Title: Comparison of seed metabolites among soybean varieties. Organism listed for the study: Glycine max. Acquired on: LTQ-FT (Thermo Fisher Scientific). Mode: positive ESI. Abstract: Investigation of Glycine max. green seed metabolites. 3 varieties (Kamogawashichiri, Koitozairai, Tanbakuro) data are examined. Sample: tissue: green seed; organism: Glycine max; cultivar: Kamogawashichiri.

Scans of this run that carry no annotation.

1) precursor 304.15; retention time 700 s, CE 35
157.11	3
175.12	100
176.17	6
215.15	7
286.23	6

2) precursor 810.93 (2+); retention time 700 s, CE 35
308.32	5
538.23	4
665.92	21
666.55	19
671.29	4
680.11	100
681.11	23
722.63	31
723.57	6
727.64	6
728.60	4
736.39	84
737.09	94
738.04	8
788.16	27
789.09	9
792.85	5
793.65	12
994.58	8
995.48	4
1065.51	14
1066.48	10
1164.65	38
1165.68	16
1166.66	8
1221.61	17
1222.67	11
1223.65	4

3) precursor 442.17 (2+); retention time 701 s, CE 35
376.18	5
385.38	18
386.47	5
398.09	4
420.48	3
424.68	4
428.46	6
433.88	100
434.79	9

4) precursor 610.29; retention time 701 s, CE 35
174.21	4
195.10	17
236.13	9
365.31	11
366.35	4
368.30	11
397.24	100
398.28	24
399.27	3
413.28	3
436.18	12
448.30	92
449.27	25
577.34	21
578.43	6
592.44	5

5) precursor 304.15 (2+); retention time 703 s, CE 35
157.16	4
175.11	100
176.16	7
215.19	8
286.17	6

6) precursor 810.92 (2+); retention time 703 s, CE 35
439.20	3
666.09	22
680.12	57
681.11	11
722.66	17
728.17	4
736.62	100
737.49	15
738.12	4
787.93	11
788.66	14
793.58	9
994.47	4
1065.49	8
1066.54	5
1164.57	18
1165.59	14
1166.57	5
1221.52	9
1222.61	6

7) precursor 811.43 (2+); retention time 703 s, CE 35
666.13	15
667.06	4
680.09	49
681.08	13
722.72	15
723.69	4
727.64	7
736.64	100
737.46	14
738.11	5
788.15	13
789.11	4
792.80	4
793.57	7
994.47	3
1065.52	7
1066.53	5
1164.60	16
1165.66	9
1166.69	3
1221.59	7
1222.64	5

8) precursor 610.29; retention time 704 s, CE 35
195.21	19
224.23	4
236.23	9
365.25	10
366.28	5
368.26	13
369.29	3
395.37	3
396.51	8
397.31	100
398.28	22
399.29	4
434.40	3
436.34	13
437.18	4
448.27	96
449.28	24
450.32	5
577.32	28
578.42	8
591.31	3
592.35	4

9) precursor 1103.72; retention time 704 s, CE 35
339.15	4
391.28	4
485.23	15
486.30	11
504.34	3
607.44	15
608.33	6
609.38	3
632.38	6
637.58	3
647.34	20
648.42	5
665.39	100
666.39	38
667.35	8
834.43	4
860.52	4
891.91	5
892.52	13
893.52	7
970.61	3
1043.46	29
1044.52	23
1045.55	4
1083.69	28
1084.65	14
1085.84	4
1086.64	3

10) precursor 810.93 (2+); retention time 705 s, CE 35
665.87	10
666.65	11
679.83	42
680.56	38
681.60	3
722.74	16
727.83	5
736.67	100
737.53	19
780.45	3
788.14	13
793.31	5
994.49	4
995.46	3
1065.59	10
1066.51	4
1164.54	21
1165.70	11
1221.58	6
1222.64	9

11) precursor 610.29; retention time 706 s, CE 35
174.19	4
195.17	16
224.21	4
236.31	8
365.29	12
366.32	5
368.39	10
395.26	5
397.26	100
398.30	23
436.18	13
448.27	99
449.27	29
450.28	4
577.33	26
578.41	10
592.34	4

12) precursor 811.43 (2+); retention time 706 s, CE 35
665.86	9
666.67	8
679.90	33
680.66	26
681.46	5
722.66	16
723.60	4
728.16	4
736.67	100
737.56	21
787.85	8
788.60	10
793.30	7
794.16	5
994.50	4
1065.58	8
1066.60	4
1164.57	18
1165.62	8
1166.61	5
1221.61	7
1222.63	5

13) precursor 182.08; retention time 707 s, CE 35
136.11	27
165.10	100
166.08	9

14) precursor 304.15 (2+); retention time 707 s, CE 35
157.08	5
175.13	100
176.12	8
215.11	6
286.21	8

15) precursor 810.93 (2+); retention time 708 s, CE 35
308.22	4
665.87	11
666.63	12
680.09	57
681.04	11
722.70	15
727.59	4
728.59	3
736.59	100
737.58	20
780.59	3
787.91	9
788.61	10
793.02	8
793.83	3
994.47	5
1065.54	10
1066.48	3
1164.60	18
1165.57	15
1166.63	4
1221.56	11
1222.66	5

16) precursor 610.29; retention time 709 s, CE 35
195.20	13
236.20	7
336.21	3
365.33	13
366.28	4
368.21	10
397.26	100
398.30	23
399.39	3
434.25	3
436.13	9
448.28	90
449.28	26
577.29	21
578.40	9

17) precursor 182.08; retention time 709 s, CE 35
136.10	27
165.09	100
166.15	9

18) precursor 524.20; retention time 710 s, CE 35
165.13	14
182.15	100
183.12	6
319.26	3
362.19	6
409.57	3

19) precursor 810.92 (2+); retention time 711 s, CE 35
439.04	3
666.09	15
679.82	36
680.59	30
681.50	4
722.70	20
723.56	5
727.71	7
736.60	100
737.60	22
788.16	16
793.23	11
994.53	4
995.46	3
1065.52	8
1164.62	16
1165.63	13
1166.72	3
1221.59	7
1222.63	9

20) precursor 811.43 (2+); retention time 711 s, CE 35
666.10	18
667.04	6
671.68	3
680.08	62
681.05	18
722.66	12
723.34	5
727.74	5
736.62	100
737.54	27
788.15	19
789.12	6
792.88	4
793.72	10
994.51	6
1065.57	7
1066.54	6
1164.54	19
1165.57	12
1166.65	4
1221.57	7
1222.52	4

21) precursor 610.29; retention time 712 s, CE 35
195.21	18
236.18	7
365.33	15
366.31	4
368.26	11
396.26	5
397.26	100
398.25	24
399.40	4
436.21	12
448.29	99
449.30	28
450.33	3
577.35	25
578.41	6
591.44	3
592.45	4

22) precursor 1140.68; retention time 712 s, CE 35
1011.28	4
1077.64	4
1081.59	100
1082.70	55
1083.64	26
1084.71	5
1112.76	3
1121.71	32
1122.74	27
1123.82	6

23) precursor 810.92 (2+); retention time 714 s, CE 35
308.20	7
439.36	3
665.85	23
666.57	16
679.78	65
680.51	65
681.41	6
722.58	24
723.46	9
727.49	4
728.43	4
736.41	93
737.08	100
738.06	10
780.38	4
788.28	32
792.80	6
793.73	14
794.65	3
994.51	11
1065.49	15
1066.59	8
1164.56	39
1165.56	24
1166.56	6
1221.67	10
1222.58	9
1223.62	5

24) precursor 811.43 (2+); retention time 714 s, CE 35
308.26	4
666.18	16
666.93	4
680.11	67
681.16	16
722.60	20
723.64	6
727.73	7
736.60	100
737.51	24
787.87	11
788.59	11
793.18	12
794.12	6
994.46	5
1065.53	9
1066.66	4
1164.59	18
1165.57	15
1166.68	5
1221.55	7
1222.59	6

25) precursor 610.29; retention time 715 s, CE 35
174.16	4
195.08	16
236.20	8
365.22	16
366.26	6
368.27	11
395.23	4
397.24	96
398.33	24
399.32	4
436.18	12
448.28	100
449.30	25
450.29	3
577.30	22
578.36	8

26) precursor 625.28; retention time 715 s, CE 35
195.15	4
354.31	4
363.30	5
381.15	13
382.28	3
395.14	23
396.37	6
411.32	10
412.64	8
413.32	61
414.37	11
448.34	4
494.27	4
593.18	12
606.72	7
607.33	100
608.32	39

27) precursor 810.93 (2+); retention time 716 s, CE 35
308.33	4
666.10	20
666.92	5
679.84	53
680.57	40
681.54	5
722.62	19
723.59	7
728.10	6
736.42	100
737.13	68
737.98	7
788.16	24
789.04	6
793.36	8
794.12	5
994.61	7
995.54	3
1065.54	10
1066.60	9
1164.55	24
1165.55	18
1166.64	4
1221.58	9
1222.56	11
1223.60	4

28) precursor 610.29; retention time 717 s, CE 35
195.10	17
236.32	7
365.21	11
366.35	6
368.31	10
369.29	3
395.36	3
397.24	100
398.32	23
434.38	4
436.23	10
448.25	93
449.28	21
450.33	5
577.33	20
578.31	8
592.37	4

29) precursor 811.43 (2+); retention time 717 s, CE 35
308.29	3
665.83	8
666.62	9
680.11	51
680.94	10
722.56	14
727.58	3
736.61	100
737.59	17
787.85	12
788.59	13
793.28	6
794.16	6
994.49	4
1065.51	7
1066.66	5
1164.56	15
1165.54	13
1166.55	4
1221.58	8
1222.63	5

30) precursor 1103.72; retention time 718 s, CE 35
339.33	5
391.31	5
485.21	11
486.29	14
487.42	3
536.21	3
598.35	4
607.29	8
608.43	5
632.39	4
647.41	24
648.51	10
665.33	100
666.32	45
667.56	5
859.50	4
874.10	3
875.04	3
891.61	8
892.45	12
893.39	9
988.59	3
1043.47	28
1044.51	25
1045.61	8
1083.64	14
1084.66	15
1085.70	3

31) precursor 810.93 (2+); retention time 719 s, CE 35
439.31	3
538.33	3
665.84	10
666.52	5
671.51	4
679.79	28
680.52	39
681.52	5
722.62	18
727.67	4
728.50	4
736.59	100
737.56	24
787.98	13
788.61	13
793.08	4
793.93	4
994.49	5
1065.57	9
1066.60	5
1164.56	23
1165.65	15
1221.59	9
1222.66	6

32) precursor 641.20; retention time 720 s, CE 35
383.17	100
384.24	15
494.12	4
512.20	70
513.21	10
623.23	16
624.25	4

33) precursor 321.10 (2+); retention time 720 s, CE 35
130.01	90
131.12	5
193.09	6
198.27	3
231.07	3
238.65	7
247.74	8
256.75	100
257.69	11
276.77	8
280.55	7
289.72	29
303.33	4
312.54	52
313.36	12
383.16	85
384.20	14
385.25	10
423.26	11
494.23	4
512.18	62
513.23	10
514.29	6
552.15	11

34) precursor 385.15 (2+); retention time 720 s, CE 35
183.17	5
192.21	7
211.24	6
228.28	6
259.81	47
260.89	5
271.74	14
276.81	11
280.31	9
285.49	10
294.33	84
295.26	15
326.03	6
329.91	6
334.94	78
335.97	26
349.81	34
350.88	6
355.78	48
356.76	6
362.42	7
363.95	8
371.19	100
371.91	41
376.41	89
377.26	8
587.24	8
632.39	7

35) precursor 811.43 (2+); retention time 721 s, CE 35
665.95	11
666.64	6
680.08	49
681.03	17
722.72	14
723.80	3
728.00	6
736.63	100
737.61	13
788.12	12
789.15	3
793.15	6
994.41	4
1065.54	5
1066.56	5
1164.62	16
1165.56	10
1166.58	3
1221.67	7
1222.63	4

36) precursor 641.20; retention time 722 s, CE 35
383.19	100
384.19	15
423.18	4
494.30	5
512.14	72
513.21	13
623.21	17
624.36	3

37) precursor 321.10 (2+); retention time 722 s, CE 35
130.06	81
131.09	4
193.17	5
238.71	5
247.62	8
256.71	100
257.67	8
276.36	3
280.63	9
289.78	32
290.59	3
303.64	4
312.50	59
313.16	9
383.17	96
384.20	16
385.26	9
423.18	7
424.09	4
494.19	4
512.18	60
513.24	9
514.26	5
552.27	9

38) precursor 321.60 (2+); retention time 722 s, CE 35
130.01	72
131.13	6
191.11	4
193.24	4
238.61	4
247.77	9
256.75	100
257.75	7
280.91	3
289.67	15
290.59	5
303.10	3
312.57	48
313.41	10
383.18	77
384.19	12
385.25	10
423.21	8
424.13	3
512.17	52
513.16	10
514.24	5
552.20	11

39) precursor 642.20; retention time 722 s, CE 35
383.17	100
384.19	15
385.23	8
423.13	4
494.20	3
512.20	85
513.20	15
514.28	7
623.23	18
624.30	3

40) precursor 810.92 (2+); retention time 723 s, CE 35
308.22	3
439.11	3
665.84	10
666.55	9
679.88	29
680.55	29
681.59	4
722.35	11
723.11	8
727.70	5
736.62	100
737.56	19
788.15	16
788.91	4
793.60	8
994.66	5
1065.53	8
1066.58	6
1164.60	20
1165.62	13
1166.66	5
1221.60	9
1222.64	5

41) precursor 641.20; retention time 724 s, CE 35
383.17	100
384.17	15
494.25	5
512.17	70
513.23	11
623.24	15
624.34	3

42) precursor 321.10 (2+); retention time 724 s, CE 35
130.12	74
131.15	5
198.10	4
238.73	5
247.56	5
248.46	3
256.76	100
257.70	8
276.37	4
280.75	7
289.78	25
312.52	47
313.17	5
383.12	75
384.19	13
385.22	7
423.21	10
512.24	52
513.20	11
514.25	5
552.08	9

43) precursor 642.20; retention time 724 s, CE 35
383.14	100
384.17	18
385.19	10
494.17	4
512.21	94
513.22	17
514.21	6
623.24	15
624.24	4

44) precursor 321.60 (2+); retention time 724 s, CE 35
130.05	68
131.03	5
238.61	4
247.82	4
256.75	100
257.76	13
276.41	3
280.71	4
289.73	25
303.48	3
312.54	49
313.40	13
383.21	79
384.29	14
385.30	8
423.20	7
512.17	51
513.23	12
514.22	8
552.21	8

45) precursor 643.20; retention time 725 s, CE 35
383.22	100
384.19	40
385.17	31
494.18	5
512.15	100
513.20	50
514.17	21
623.27	17
624.27	12
625.24	5

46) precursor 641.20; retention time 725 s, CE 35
383.19	100
384.28	11
423.15	4
494.19	5
512.15	68
513.17	11
552.28	3
623.22	16
624.31	4

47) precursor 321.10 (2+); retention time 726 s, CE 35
130.11	74
131.13	4
231.17	3
238.65	6
247.45	5
248.17	3
256.74	100
257.66	9
276.46	5
280.77	4
289.72	23
303.44	4
312.49	50
313.35	5
383.15	71
384.17	10
385.14	8
423.15	9
512.18	46
513.18	8
514.17	6
552.26	7

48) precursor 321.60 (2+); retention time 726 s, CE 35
130.10	93
131.11	7
193.08	4
238.79	7
247.80	6
256.59	88
257.29	35
258.04	4
276.84	3
280.65	3
289.80	25
290.77	3
304.37	4
312.65	72
313.76	4
383.19	100
384.20	16
385.19	12
405.24	3
423.19	12
512.20	66
513.14	13
514.18	5
552.25	13
553.32	3

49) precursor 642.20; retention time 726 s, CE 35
383.15	100
384.19	17
385.33	10
494.21	5
512.14	83
513.18	15
514.18	7
623.24	16
624.36	4

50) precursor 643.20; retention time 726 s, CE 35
383.17	94
384.18	41
385.18	31
494.25	3
495.21	3
512.19	100
513.23	47
514.18	21
623.27	14
624.27	11
625.21	7

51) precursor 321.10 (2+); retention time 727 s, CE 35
130.06	83
131.17	4
193.22	4
231.14	4
247.84	8
256.76	100
257.76	9
280.59	10
289.74	22
290.67	5
312.54	60
313.63	6
383.19	83
384.20	17
385.23	10
423.09	11
494.15	3
512.14	60
513.22	10
514.35	9
552.27	11
